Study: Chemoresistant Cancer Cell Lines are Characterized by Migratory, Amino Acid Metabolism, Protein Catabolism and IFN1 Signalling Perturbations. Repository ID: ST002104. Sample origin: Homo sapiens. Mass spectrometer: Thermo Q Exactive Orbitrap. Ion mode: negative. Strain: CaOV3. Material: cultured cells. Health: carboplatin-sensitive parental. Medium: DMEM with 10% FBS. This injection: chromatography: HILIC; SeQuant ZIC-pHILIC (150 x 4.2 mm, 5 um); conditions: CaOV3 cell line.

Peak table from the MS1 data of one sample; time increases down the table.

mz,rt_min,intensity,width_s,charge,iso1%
154.996,16.68,9.8e5,11,-,-
301.767,16.68,7.1e5,59,-,-
408.838,16.68,6.0e5,11,-,-
230.912,16.69,1.2e6,8,-,-
234.881,16.69,7.6e5,45,-,-
232.970,16.69,6.6e5,9,-,-
358.798,16.71,2.6e6,41,-,-
226.936,16.71,2.5e6,12,-,-
308.882,16.71,1.8e6,9,-,-
270.926,16.71,1.2e6,11,-,-
289.115,16.71,1.1e6,9,-,-
567.052,16.71,6.5e5,15,-,-
133.028,16.72,2.1e6,8,-,-
740.914,16.72,8.7e5,14,-,-
232.910,16.72,6.9e5,15,-,-
587.029,16.72,6.8e5,14,-,-
282.020,16.74,3.5e6,13,-,-
603.002,16.75,4.8e6,16,1,21
320.843,16.75,3.1e6,39,1,11
132.998,16.75,2.0e6,6,-,-
360.797,16.75,1.1e6,19,-,-
414.765,16.75,9.0e5,44,-,-
702.959,16.75,8.0e5,15,-,-
274.835,16.75,6.1e5,35,-,-
98.949,16.75,5.8e5,12,-,-
133.033,16.77,2.3e6,6,-,-
222.884,16.77,1.7e6,34,-,-
640.958,16.77,1.5e6,14,1,21
382.843,16.77,1.3e6,39,-,-
132.993,16.77,1.0e6,7,-,-
89.034,16.77,7.7e5,10,-,-
482.799,16.77,5.7e5,27,-,-
116.007,16.78,1.3e6,20,-,-
422.797,16.78,9.4e5,25,-,-
278.851,16.78,7.2e5,38,-,-
145.056,16.78,6.4e5,9,-,-
89.019,16.80,7.3e5,20,-,-
372.793,16.81,9.9e5,39,-,-
420.799,16.83,2.5e6,42,-,-
303.765,16.83,1.2e6,84,-,-
472.749,16.83,7.4e5,46,-,-
97.984,16.84,8.1e5,25,-,-
620.711,16.84,7.2e5,39,-,-
272.837,16.86,2.0e6,46,-,-
141.973,16.86,1.5e6,70,-,-
582.975,16.87,6.0e5,13,-,-
152.959,16.89,7.4e5,12,-,-
183.006,16.89,6.1e5,61,-,-
458.754,16.90,9.3e5,35,-,-
187.108,16.90,7.2e5,12,-,-
188.980,16.92,3.5e6,65,-,-
144.991,16.92,2.0e6,65,-,-
445.062,16.92,1.5e6,15,-,-
483.018,16.92,8.0e5,15,-,-
193.035,16.92,6.8e5,37,-,-
345.106,16.94,3.5e6,14,1,15
373.112,16.94,2.7e6,15,1,15
411.068,16.94,9.6e5,14,-,-
473.067,16.94,9.4e5,13,-,-
389.096,16.94,6.3e5,12,-,-
511.024,16.95,6.0e5,10,-,-
383.062,16.95,5.8e5,15,-,-
293.135,16.97,1.2e6,16,-,-
496.710,16.97,9.5e5,32,-,-
116.934,16.97,7.3e5,59,-,-
89.034,16.97,6.9e5,8,-,-
520.755,16.98,1.3e6,39,-,-
218.913,16.98,1.0e6,58,-,-
221.060,17.00,4.8e6,13,1,10
259.015,17.00,2.6e6,10,-,-
396.928,17.00,7.0e5,10,-,-
264.892,17.01,6.5e5,34,-,-
300.984,17.01,5.7e5,14,-,-
260.023,17.03,1.5e6,16,-,-
432.737,17.03,1.4e6,30,-,-
399.820,17.03,6.0e5,57,-,-
114.936,17.04,1.4e6,131,-,-
358.971,17.04,7.5e5,14,-,-
392.783,17.04,5.8e5,52,-,-
262.903,17.06,2.0e6,64,-,-
612.640,17.06,1.2e6,26,-,-
487.750,17.06,7.5e5,11,-,-
774.597,17.06,5.8e5,21,-,-
540.726,17.06,5.7e5,22,-,-
574.684,17.07,1.6e6,29,1,29
476.726,17.07,1.5e6,35,-,-
486.751,17.07,6.0e5,14,-,-
658.667,17.07,5.5e5,32,-,-
636.685,17.09,3.6e6,39,1,16
177.931,17.09,3.0e6,63,-,-
738.639,17.09,1.3e6,39,-,-
514.682,17.09,1.1e6,48,-,-
240.856,17.09,1.1e6,45,-,-
362.859,17.09,8.3e5,36,-,-
98.949,17.09,8.1e5,38,-,-
337.820,17.09,8.1e5,53,-,-
340.813,17.09,7.6e5,41,-,-
364.848,17.09,5.9e5,11,-,-
614.639,17.09,5.7e5,25,-,-
800.640,17.09,5.7e5,32,-,-
